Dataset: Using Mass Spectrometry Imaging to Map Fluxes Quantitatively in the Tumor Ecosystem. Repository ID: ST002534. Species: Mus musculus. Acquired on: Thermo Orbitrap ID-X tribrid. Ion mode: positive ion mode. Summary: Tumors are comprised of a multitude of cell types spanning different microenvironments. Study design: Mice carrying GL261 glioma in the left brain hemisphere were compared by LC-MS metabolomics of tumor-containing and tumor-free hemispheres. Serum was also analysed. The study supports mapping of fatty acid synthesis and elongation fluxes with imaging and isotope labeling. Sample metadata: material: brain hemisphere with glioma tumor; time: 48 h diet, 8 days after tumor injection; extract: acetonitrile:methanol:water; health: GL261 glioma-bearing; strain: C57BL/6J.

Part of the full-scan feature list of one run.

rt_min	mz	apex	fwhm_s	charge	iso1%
2.63	449.058	2.2e4	11	-	-
2.63	346.081	2.0e4	15	-	-
2.63	106.052	1.9e4	37	-	-
2.63	88.112	1.5e4	30	-	-
2.63	371.081	1.3e4	17	-	-
2.63	83.060	1.1e4	17	-	-
2.66	360.355	5.4e4	15	-	-
2.66	543.187	3.4e4	11	-	-
2.66	138.091	2.0e4	19	-	-
2.66	550.014	1.9e4	13	-	-
2.66	725.137	1.8e4	11	-	-
2.66	116.143	1.6e4	36	-	-
2.66	206.139	1.5e4	13	-	-
2.66	90.091	1.5e4	36	-	-
2.66	85.028	1.3e4	15	-	-
2.66	74.096	1.1e4	17	-	-
2.66	330.025	1.1e4	15	-	-
2.66	103.075	1.1e4	37	-	-
2.66	359.104	1.0e4	17	-	-
2.66	80.045	9.5e3	34	-	-
2.66	67.276	9.0e3	17	-	-
2.69	268.088	2.9e4	13	-	-
2.69	137.064	2.5e4	24	-	-
2.69	114.091	1.4e4	13	-	-
2.69	90.021	1.3e4	15	-	-
2.69	132.102	6.7e3	13	-	-
2.69	109.051	6.5e3	17	-	-
2.72	112.051	3.8e4	19	-	-
2.72	194.085	2.7e4	13	-	-
2.72	132.056	1.6e4	34	-	-
2.72	151.096	7.8e3	19	-	-
2.72	242.284	7.6e3	9	-	-
2.72	104.107	4.9e3	21	-	-
2.76	106.053	1.3e4	15	-	-
2.76	326.378	5.1e3	13	-	-
2.76	130.049	5.1e3	17	-	-
2.79	88.112	1.5e4	15	-	-
2.79	245.150	8.3e3	9	-	-
2.82	333.328	3.8e4	9	-	-
2.82	115.063	9.5e3	15	-	-
